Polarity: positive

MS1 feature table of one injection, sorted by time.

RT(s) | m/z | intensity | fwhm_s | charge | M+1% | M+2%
554 | 419.225 | 6.4e1 | 15 | - | - | -
555 | 389.185 | 4.1e1 | 13 | - | - | -
555 | 425.140 | 3.4e1 | 4 | - | - | -
555 | 182.978 | 4.4e1 | 5 | - | - | -
556 | 111.987 | 4.8e1 | 21 | - | - | -
557 | 486.092 | 3.4e1 | 3 | - | - | -
558 | 288.293 | 6.0e1 | 12 | - | - | -
558 | 184.991 | 3.4e1 | 6 | - | - | -
558 | 267.127 | 5.7e1 | 10 | - | - | -
559 | 141.965 | 7.8e1 | 10 | - | - | -
559 | 156.974 | 4.1e1 | 6 | - | - | -
561 | 242.288 | 8.2e1 | 32 | 1 | 23 | -
561 | 466.219 | 3.4e1 | 10 | - | - | -
564 | 139.991 | 4.2e1 | 45 | - | - | -
566 | 182.980 | 5.7e1 | 4 | - | - | -
567 | 154.993 | 5.9e1 | 38 | - | - | -
570 | 111.988 | 4.4e1 | 5 | - | - | -
572 | 102.015 | 4.2e1 | 16 | - | - | -
574 | 149.958 | 3.5e1 | 27 | - | - | -
576 | 111.986 | 4.7e1 | 45 | - | - | -
577 | 139.992 | 4.3e1 | 25 | - | - | -
577 | 184.990 | 4.0e1 | 6 | - | - | -
594 | 184.989 | 4.4e1 | 37 | - | - | -
596 | 169.982 | 3.5e1 | 12 | - | - | -
601 | 154.994 | 4.8e1 | 4 | - | - | -
608 | 111.523 | 3.4e1 | 20 | - | - | -
610 | 102.017 | 3.5e1 | 9 | - | - | -
614 | 141.961 | 7.6e1 | 6 | - | - | -
615 | 154.992 | 5.1e1 | 12 | - | - | -
620 | 154.997 | 3.5e1 | 5 | - | - | -
620 | 102.016 | 3.8e1 | 8 | - | - | -
621 | 186.964 | 8.8e1 | 5 | - | - | -
621 | 354.287 | 4.7e1 | 5 | 1 | 33 | -
624 | 128.954 | 7.2e1 | 5 | - | - | -
624 | 154.993 | 5.6e1 | 7 | - | - | -
624 | 111.985 | 3.7e1 | 7 | - | - | -
625 | 186.965 | 9.9e1 | 4 | - | - | -
625 | 128.955 | 8.0e1 | 59 | - | - | -
629 | 184.987 | 5.2e1 | 11 | - | - | -
630 | 154.995 | 4.3e1 | 4 | - | - | -
634 | 354.285 | 4.4e1 | 14 | - | - | -
635 | 186.965 | 9.4e1 | 6 | - | - | -
639 | 141.963 | 7.2e1 | 45 | - | - | -
640 | 184.990 | 4.3e1 | 14 | - | - | -
647 | 182.979 | 5.1e1 | 10 | - | - | -
647 | 186.963 | 1.0e2 | 12 | - | - | -
648 | 111.987 | 3.5e1 | 26 | - | - | -
652 | 184.989 | 4.6e1 | 7 | - | - | -
652 | 149.957 | 3.6e1 | 23 | - | - | -
655 | 186.964 | 9.6e1 | 32 | - | - | -
662 | 130.969 | 6.1e1 | 15 | - | - | -
665 | 128.957 | 4.6e1 | 5 | - | - | -
672 | 154.993 | 4.2e1 | 8 | - | - | -
674 | 115.967 | 3.5e1 | 29 | - | - | -
675 | 130.970 | 5.8e1 | 39 | - | - | -
680 | 154.991 | 4.2e1 | 5 | - | - | -
681 | 130.012 | 6.1e1 | 92 | - | - | -
681 | 149.956 | 3.8e1 | 5 | - | - | -
682 | 130.972 | 4.5e1 | 6 | - | - | -
686 | 184.987 | 4.8e1 | 10 | - | - | -
687 | 141.962 | 5.5e1 | 5 | - | - | -
691 | 141.966 | 6.5e1 | 4 | - | - | -
694 | 182.979 | 4.8e1 | 9 | - | - | -
694 | 141.962 | 6.5e1 | 5 | - | - | -
698 | 335.284 | 4.4e1 | 5 | - | - | -
702 | 154.994 | 3.7e1 | 4 | - | - | -
703 | 186.963 | 7.1e1 | 10 | - | - | -
704 | 184.990 | 5.6e1 | 19 | - | - | -
704 | 143.963 | 3.4e1 | 40 | - | - | -
706 | 139.992 | 6.5e1 | 74 | - | - | -
707 | 616.451 | 3.8e1 | 5 | - | - | -
708 | 139.992 | 5.8e1 | 4 | - | - | -
710 | 186.966 | 7.9e1 | 5 | - | - | -
711 | 410.342 | 4.5e1 | 5 | - | - | -
711 | 154.996 | 3.7e1 | 7 | - | - | -
712 | 573.441 | 3.8e1 | 3 | - | - | -
713 | 616.454 | 4.2e1 | 6 | - | - | -
714 | 542.429 | 4.6e1 | 5 | - | - | -
715 | 366.322 | 4.5e1 | 4 | - | - | -
715 | 586.438 | 3.8e1 | 4 | - | - | -
716 | 396.333 | 6.8e1 | 16 | - | - | -
718 | 498.399 | 5.4e1 | 12 | - | - | -
718 | 128.957 | 4.1e1 | 16 | - | - | -
718 | 441.360 | 3.6e1 | 5 | - | - | -
718 | 291.253 | 3.4e1 | 9 | - | - | -
719 | 366.329 | 5.8e1 | 5 | - | - | -
720 | 379.307 | 6.0e1 | 13 | - | - | -
721 | 485.390 | 4.1e1 | 3 | - | - | -
723 | 498.393 | 6.5e1 | 6 | - | - | -
724 | 115.968 | 3.9e1 | 19 | - | - | -
725 | 660.483 | 3.3e1 | 20 | - | - | -
725 | 410.345 | 7.4e1 | 8 | - | - | -
725 | 573.437 | 4.6e1 | 19 | - | - | -
727 | 454.373 | 8.0e1 | 21 | - | - | -
727 | 186.967 | 7.8e1 | 3 | - | - | -
727 | 423.333 | 4.2e1 | 10 | - | - | -
729 | 616.453 | 6.0e1 | 13 | - | - | -
729 | 542.424 | 5.4e1 | 24 | 1 | 26 | -
729 | 182.971 | 5.0e1 | 5 | - | - | -
729 | 149.957 | 4.3e1 | 30 | - | - | -
730 | 141.962 | 5.5e1 | 31 | - | - | -
730 | 291.254 | 3.3e1 | 12 | - | - | -
731 | 572.435 | 9.5e1 | 22 | - | - | -
731 | 366.323 | 6.6e1 | 15 | - | - | -
731 | 401.287 | 5.0e1 | 27 | - | - | -
731 | 485.384 | 4.7e1 | 6 | - | - | -
733 | 528.407 | 1.4e2 | 30 | 1 | 32 | -
733 | 441.356 | 4.1e1 | 9 | - | - | -
734 | 366.329 | 6.3e1 | 7 | - | - | -
735 | 410.349 | 7.5e1 | 41 | - | - | -
735 | 440.357 | 1.4e2 | 34 | 1 | 29 | -
735 | 454.370 | 8.1e1 | 13 | - | - | -
735 | 335.279 | 7.2e1 | 35 | - | - | -
735 | 467.357 | 3.8e1 | 13 | - | - | -
736 | 396.333 | 7.5e1 | 18 | 1 | 35 | -
736 | 379.305 | 6.8e1 | 12 | - | - | -
736 | 498.395 | 6.3e1 | 7 | - | - | -
736 | 423.327 | 5.1e1 | 3 | - | - | -
736 | 445.310 | 3.6e1 | 4 | 1 | 25 | -
736 | 128.958 | 3.5e1 | 6 | - | - | -
736 | 424.353 | 3.9e1 | 17 | - | - | -
736 | 357.263 | 3.4e1 | 15 | - | - | -
740 | 158.966 | 1.1e2 | 55 | - | - | -
741 | 454.364 | 5.9e1 | 4 | - | - | -
741 | 335.282 | 5.3e1 | 14 | - | - | -
742 | 140.998 | 3.5e1 | 18 | - | - | -
743 | 113.018 | 3.5e1 | 29 | - | - | -
743 | 498.401 | 4.2e1 | 7 | - | - | -
745 | 556.446 | 3.7e1 | 4 | - | - | -
746 | 182.971 | 5.7e1 | 6 | - | - | -
747 | 366.324 | 4.6e1 | 4 | - | - | -
747 | 158.007 | 8.0e1 | 57 | - | - | -
747 | 528.407 | 6.5e1 | 8 | - | - | -
749 | 205.090 | 4.3e1 | 16 | - | - | -
749 | 186.971 | 8.0e1 | 13 | - | - | -
750 | 184.990 | 7.2e1 | 60 | - | - | -
750 | 396.332 | 4.2e1 | 5 | - | - | -
750 | 572.442 | 4.1e1 | 6 | - | - | -
750 | 143.964 | 4.5e1 | 46 | - | - | -
750 | 498.392 | 3.7e1 | 7 | - | - | -
751 | 484.384 | 6.7e1 | 8 | - | - | -
751 | 141.967 | 6.9e1 | 6 | - | - | -
752 | 600.461 | 4.2e1 | 11 | - | - | -
753 | 498.398 | 3.4e1 | 10 | - | - | -
756 | 556.440 | 5.8e1 | 24 | - | - | -
757 | 366.326 | 4.4e1 | 12 | - | - | -
757 | 335.277 | 4.4e1 | 16 | - | - | -
758 | 484.383 | 7.5e1 | 15 | - | - | -
758 | 454.380 | 4.4e1 | 5 | - | - | -
759 | 440.357 | 5.8e1 | 24 | 1 | 37 | -
759 | 223.993 | 4.3e1 | 17 | - | - | -
760 | 182.974 | 6.7e1 | 7 | - | - | -
760 | 141.963 | 5.7e1 | 11 | - | - | -
760 | 115.968 | 3.9e1 | 48 | - | - | -
760 | 141.988 | 3.5e1 | 10 | - | - | -
760 | 379.306 | 3.4e1 | 16 | - | - | -
761 | 410.353 | 4.1e1 | 2 | - | - | -
761 | 223.990 | 3.8e1 | 9 | - | - | -
761 | 128.955 | 3.6e1 | 19 | - | - | -
762 | 143.962 | 3.7e1 | 5 | - | - | -
763 | 512.413 | 5.8e1 | 9 | - | - | -
763 | 279.165 | 4.8e1 | 8 | 1 | 28 | -
763 | 424.361 | 3.6e1 | 13 | - | - | -
764 | 468.385 | 4.9e1 | 21 | - | - | -
764 | 205.091 | 3.9e1 | 9 | - | - | -
765 | 149.026 | 1.3e2 | 28 | - | - | -
765 | 454.374 | 4.3e1 | 21 | - | - | -
767 | 410.353 | 4.4e1 | 5 | - | - | -
767 | 396.333 | 4.2e1 | 6 | - | - | -
768 | 468.393 | 6.5e1 | 6 | - | - | -
768 | 366.333 | 3.8e1 | 4 | - | - | -
768 | 149.958 | 4.9e1 | 34 | - | - | -
769 | 335.281 | 4.3e1 | 18 | - | - | -
770 | 512.409 | 5.6e1 | 9 | - | - | -
771 | 151.955 | 3.4e1 | 13 | - | - | -
771 | 182.966 | 5.1e1 | 5 | - | - | -
772 | 468.384 | 5.4e1 | 13 | - | - | -
772 | 396.337 | 4.4e1 | 19 | - | - | -
773 | 149.956 | 4.2e1 | 6 | - | - | -
774 | 556.438 | 3.9e1 | 5 | 1 | 52 | -
774 | 141.988 | 3.7e1 | 14 | - | - | -
775 | 149.027 | 4.6e1 | 35 | - | - | -
775 | 140.999 | 3.9e1 | 27 | - | - | -
775 | 484.378 | 6.6e1 | 12 | - | - | -
775 | 223.991 | 4.8e1 | 12 | 1 | 26 | -
775 | 154.973 | 3.8e1 | 3 | - | - | -
776 | 410.346 | 4.0e1 | 3 | - | - | -
776 | 614.476 | 3.6e1 | 9 | - | - | -
777 | 424.357 | 4.1e1 | 6 | 1 | 37 | -
777 | 572.442 | 3.7e1 | 5 | - | - | -
777 | 165.990 | 3.5e1 | 5 | - | - | -
779 | 366.327 | 4.3e1 | 4 | - | - | -
780 | 141.965 | 4.4e1 | 3 | - | - | -
781 | 186.975 | 6.8e1 | 14 | - | - | -
781 | 223.995 | 4.5e1 | 15 | - | - | -
781 | 410.350 | 3.6e1 | 2 | - | - | -
781 | 223.991 | 5.4e1 | 10 | - | - | -
781 | 424.365 | 4.0e1 | 4 | - | - | -
782 | 512.404 | 4.6e1 | 8 | - | - | -
783 | 570.459 | 4.4e1 | 4 | - | - | -
783 | 149.028 | 3.5e1 | 12 | - | - | -
785 | 556.434 | 4.5e1 | 6 | - | - | -
785 | 141.963 | 4.6e1 | 2 | - | - | -
786 | 572.444 | 3.6e1 | 6 | - | - | -
786 | 112.520 | 4.1e1 | 46 | - | - | -
787 | 102.130 | 3.5e1 | 8 | - | - | -
787 | 528.407 | 5.0e1 | 12 | - | - | -
788 | 186.984 | 5.7e1 | 3 | - | - | -
789 | 143.966 | 5.1e1 | 3 | - | - | -
789 | 424.358 | 5.1e1 | 6 | - | - | -
790 | 440.354 | 5.2e1 | 7 | - | - | -
791 | 556.439 | 4.1e1 | 6 | - | - | -
791 | 454.370 | 3.8e1 | 6 | - | - | -
793 | 102.510 | 4.2e1 | 20 | - | - | -
793 | 139.991 | 9.7e1 | 84 | - | - | -
793 | 526.418 | 3.9e1 | 10 | - | - | -
794 | 141.963 | 4.5e1 | 4 | - | - | -
794 | 424.364 | 5.3e1 | 8 | - | - | -
795 | 366.322 | 3.9e1 | 15 | - | - | -
796 | 396.341 | 4.8e1 | 9 | - | - | -
796 | 165.989 | 3.8e1 | 22 | - | - | -
797 | 410.360 | 5.9e1 | 3 | - | - | -
797 | 528.418 | 5.4e1 | 5 | - | - | -
797 | 154.974 | 4.5e1 | 3 | - | - | -
798 | 440.360 | 5.1e1 | 7 | - | - | -
799 | 143.966 | 5.5e1 | 8 | - | - | -
799 | 498.398 | 3.9e1 | 9 | - | - | -
799 | 335.281 | 3.4e1 | 6 | - | - | -
800 | 141.961 | 5.0e1 | 17 | - | - | -
801 | 182.968 | 9.2e1 | 5 | - | - | -
801 | 572.433 | 3.8e1 | 9 | - | - | -
801 | 165.985 | 3.6e1 | 4 | - | - | -
802 | 141.986 | 5.4e1 | 14 | - | - | -
802 | 113.966 | 4.3e1 | 11 | - | - | -
802 | 484.382 | 6.2e1 | 25 | - | - | -
803 | 186.975 | 6.4e1 | 6 | - | - | -
805 | 366.321 | 3.7e1 | 10 | - | - | -
806 | 526.427 | 5.6e1 | 15 | - | - | -
806 | 158.967 | 5.1e1 | 7 | - | - | -
806 | 153.960 | 3.4e1 | 5 | - | - | -
807 | 380.316 | 3.9e1 | 4 | - | - | -
807 | 512.417 | 3.8e1 | 6 | - | - | -
807 | 140.999 | 5.8e1 | 36 | - | - | -
807 | 113.018 | 5.2e1 | 47 | - | - | -
807 | 498.406 | 3.4e1 | 4 | - | - | -
808 | 572.447 | 4.2e1 | 7 | - | - | -
808 | 408.355 | 4.3e1 | 5 | - | - | -
809 | 186.984 | 6.4e1 | 5 | - | - | -
809 | 424.370 | 6.3e1 | 9 | - | - | -
809 | 156.993 | 3.4e1 | 22 | - | - | -
809 | 223.992 | 6.7e1 | 21 | - | - | -
809 | 158.007 | 5.2e1 | 16 | - | - | -
809 | 454.376 | 4.4e1 | 4 | - | - | -
809 | 141.959 | 4.1e1 | 4 | - | - | -
810 | 484.388 | 7.1e1 | 5 | - | - | -
810 | 143.964 | 5.7e1 | 14 | - | - | -
810 | 102.131 | 3.6e1 | 30 | - | - | -
811 | 702.529 | 5.2e1 | 18 | - | - | -
811 | 396.338 | 4.5e1 | 10 | - | - | -
811 | 440.361 | 5.8e1 | 8 | - | - | -
811 | 141.987 | 5.4e1 | 7 | - | - | -
812 | 410.363 | 6.3e1 | 8 | - | - | -
812 | 438.382 | 4.7e1 | 7 | - | - | -
813 | 186.978 | 8.1e1 | 7 | - | - | -
813 | 834.597 | 3.7e1 | 11 | - | - | -
814 | 186.983 | 6.7e1 | 8 | - | - | -
814 | 143.966 | 6.8e1 | 5 | - | - | -
814 | 424.379 | 5.0e1 | 4 | - | - | -
814 | 526.423 | 4.9e1 | 6 | - | - | -
815 | 790.591 | 4.8e1 | 3 | - | - | -
815 | 165.987 | 4.2e1 | 9 | - | - | -
816 | 145.960 | 3.4e1 | 12 | - | - | -
817 | 182.968 | 1.1e2 | 29 | - | - | -
817 | 528.411 | 6.4e1 | 37 | - | - | -
817 | 149.957 | 4.7e1 | 20 | - | - | -
818 | 498.392 | 3.6e1 | 3 | - | - | -
818 | 140.998 | 6.2e1 | 4 | - | - | -
818 | 440.356 | 6.1e1 | 8 | - | - | -
818 | 403.230 | 3.3e1 | 4 | - | - | -
819 | 408.355 | 3.3e1 | 4 | - | - | -
820 | 186.979 | 7.9e1 | 5 | 1 | 11 | -
820 | 410.359 | 6.2e1 | 28 | - | - | -
820 | 570.455 | 5.9e1 | 14 | - | - | -
820 | 512.412 | 4.5e1 | 8 | - | - | -
820 | 158.008 | 4.4e1 | 8 | - | - | -
820 | 556.448 | 3.7e1 | 7 | - | - | -
821 | 571.458 | 4.3e1 | 7 | - | - | -
821 | 572.440 | 4.4e1 | 11 | - | - | -
821 | 165.989 | 4.0e1 | 7 | - | - | -
822 | 141.986 | 5.6e1 | 9 | - | - | -
822 | 434.366 | 3.6e1 | 5 | - | - | -
822 | 158.004 | 3.3e1 | 9 | - | - | -
822 | 440.363 | 5.8e1 | 4 | - | - | -
823 | 366.321 | 4.4e1 | 27 | - | - | -
823 | 113.967 | 3.8e1 | 41 | - | - | -
823 | 790.575 | 8.3e1 | 25 | - | - | -
823 | 570.445 | 5.8e1 | 5 | - | - | -
824 | 702.530 | 1.0e2 | 13 | - | - | -
824 | 158.967 | 4.8e1 | 13 | - | - | -
824 | 528.420 | 6.7e1 | 7 | - | - | -
824 | 747.551 | 4.5e1 | 7 | - | - | -
825 | 141.961 | 5.0e1 | 18 | - | - | -
825 | 422.372 | 4.9e1 | 13 | - | - | -
825 | 542.437 | 3.4e1 | 6 | - | - | -
825 | 571.452 | 4.2e1 | 5 | - | - | -
826 | 154.970 | 5.4e1 | 12 | - | - | -
826 | 703.536 | 3.5e1 | 8 | - | - | -
826 | 243.890 | 3.3e1 | 9 | - | - | -
827 | 438.392 | 7.1e1 | 6 | - | - | -
827 | 186.979 | 6.7e1 | 3 | - | - | -
827 | 468.391 | 4.7e1 | 5 | - | - | -
827 | 556.449 | 3.3e1 | 4 | - | - | -
828 | 408.359 | 4.9e1 | 14 | - | - | -
828 | 512.417 | 4.5e1 | 4 | - | - | -
828 | 158.005 | 3.7e1 | 6 | - | - | -
828 | 165.987 | 4.1e1 | 4 | - | - | -
828 | 434.373 | 3.4e1 | 6 | - | - | -
828 | 412.387 | 3.3e1 | 10 | - | - | -
829 | 834.602 | 5.3e1 | 28 | - | - | -
829 | 484.382 | 8.0e1 | 21 | - | - | -
829 | 436.387 | 5.0e1 | 13 | - | - | -
830 | 659.503 | 4.5e1 | 4 | - | - | -
830 | 422.379 | 4.2e1 | 7 | - | - | -
830 | 153.957 | 3.4e1 | 7 | - | - | -
830 | 528.413 | 6.1e1 | 4 | - | - | -
830 | 149.959 | 4.6e1 | 9 | - | - | -
830 | 584.465 | 4.3e1 | 7 | - | - | -
830 | 450.401 | 4.1e1 | 7 | - | - | -
831 | 165.991 | 4.5e1 | 7 | - | - | -
831 | 498.397 | 4.1e1 | 5 | - | - | -
831 | 542.428 | 3.5e1 | 8 | - | - | -
831 | 835.601 | 3.7e1 | 16 | - | - | -
831 | 716.546 | 3.4e1 | 7 | - | - | -
832 | 427.384 | 3.6e1 | 6 | - | - | -
833 | 143.963 | 7.8e1 | 31 | - | - | -
833 | 615.480 | 4.6e1 | 8 | - | - | -
833 | 394.344 | 3.5e1 | 8 | - | - | -
833 | 791.590 | 3.4e1 | 14 | - | - | -
834 | 186.979 | 6.8e1 | 4 | - | - | -
834 | 182.966 | 1.1e2 | 14 | - | - | -
834 | 512.409 | 5.0e1 | 25 | - | - | -
835 | 410.361 | 8.1e1 | 16 | - | - | -
835 | 572.439 | 4.7e1 | 7 | - | - | -
835 | 834.609 | 4.4e1 | 4 | - | - | -
835 | 760.558 | 3.3e1 | 8 | - | - | -
835 | 440.364 | 6.1e1 | 3 | - | - | -
835 | 426.408 | 3.9e1 | 15 | - | - | -
836 | 703.530 | 5.1e1 | 16 | - | - | -
836 | 448.391 | 4.7e1 | 10 | - | - | -
836 | 149.028 | 3.6e1 | 15 | - | - | -
836 | 468.379 | 5.5e1 | 6 | - | - | -
836 | 396.341 | 5.0e1 | 9 | - | - | -
837 | 659.513 | 5.8e1 | 7 | - | - | -
837 | 498.404 | 4.5e1 | 10 | - | - | -
837 | 527.432 | 4.0e1 | 4 | - | - | -
838 | 141.987 | 7.4e1 | 23 | - | - | -
838 | 436.388 | 6.3e1 | 10 | - | - | -
838 | 659.502 | 4.9e1 | 6 | - | - | -
838 | 506.459 | 3.7e1 | 6 | - | - | -
838 | 154.972 | 3.8e1 | 4 | - | - | -
838 | 540.437 | 3.8e1 | 6 | - | - | -
838 | 142.993 | 3.5e1 | 15 | - | - | -
838 | 496.406 | 3.5e1 | 5 | - | - | -
839 | 747.556 | 4.8e1 | 24 | - | - | -
839 | 483.412 | 3.7e1 | 5 | - | - | -
839 | 412.387 | 3.5e1 | 8 | - | - | -
839 | 571.458 | 5.1e1 | 13 | - | - | -
839 | 556.437 | 4.9e1 | 9 | - | - | -
839 | 335.280 | 3.6e1 | 8 | - | - | -
840 | 468.382 | 4.5e1 | 5 | - | - | -
840 | 154.977 | 4.5e1 | 3 | - | - | -
840 | 445.325 | 3.3e1 | 7 | - | - | -
840 | 615.475 | 6.7e1 | 4 | - | - | -
841 | 702.527 | 1.1e2 | 40 | - | - | -
841 | 791.577 | 3.6e1 | 4 | - | - | -
841 | 165.992 | 3.3e1 | 10 | - | - | -
841 | 614.480 | 1.5e2 | 40 | - | - | -
841 | 746.552 | 1.0e2 | 46 | - | - | -
841 | 538.524 | 3.9e1 | 18 | - | - | -
841 | 371.100 | 3.7e1 | 11 | - | - | -
842 | 464.416 | 5.3e1 | 10 | - | - | -
842 | 243.888 | 4.5e1 | 13 | - | - | -
842 | 716.529 | 3.8e1 | 6 | - | - | -
842 | 408.367 | 5.7e1 | 11 | - | - | -
843 | 450.412 | 5.8e1 | 5 | - | - | -
843 | 464.423 | 5.8e1 | 5 | - | - | -
843 | 154.971 | 4.7e1 | 3 | - | - | -
843 | 396.340 | 4.7e1 | 6 | - | - | -
843 | 366.325 | 3.3e1 | 4 | - | - | -
843 | 615.487 | 6.0e1 | 11 | - | - | -
843 | 422.373 | 5.3e1 | 28 | - | - | -
843 | 284.913 | 3.4e1 | 15 | - | - | -
844 | 542.433 | 5.3e1 | 17 | - | - | -
844 | 550.523 | 4.0e1 | 2 | - | - | -
844 | 520.477 | 3.6e1 | 5 | - | - | -
844 | 570.455 | 1.3e2 | 13 | - | - | -
844 | 410.355 | 7.9e1 | 4 | - | - | -
844 | 528.415 | 7.4e1 | 16 | - | - | -
844 | 571.466 | 6.2e1 | 5 | - | - | -
844 | 454.373 | 6.2e1 | 4 | - | - | -
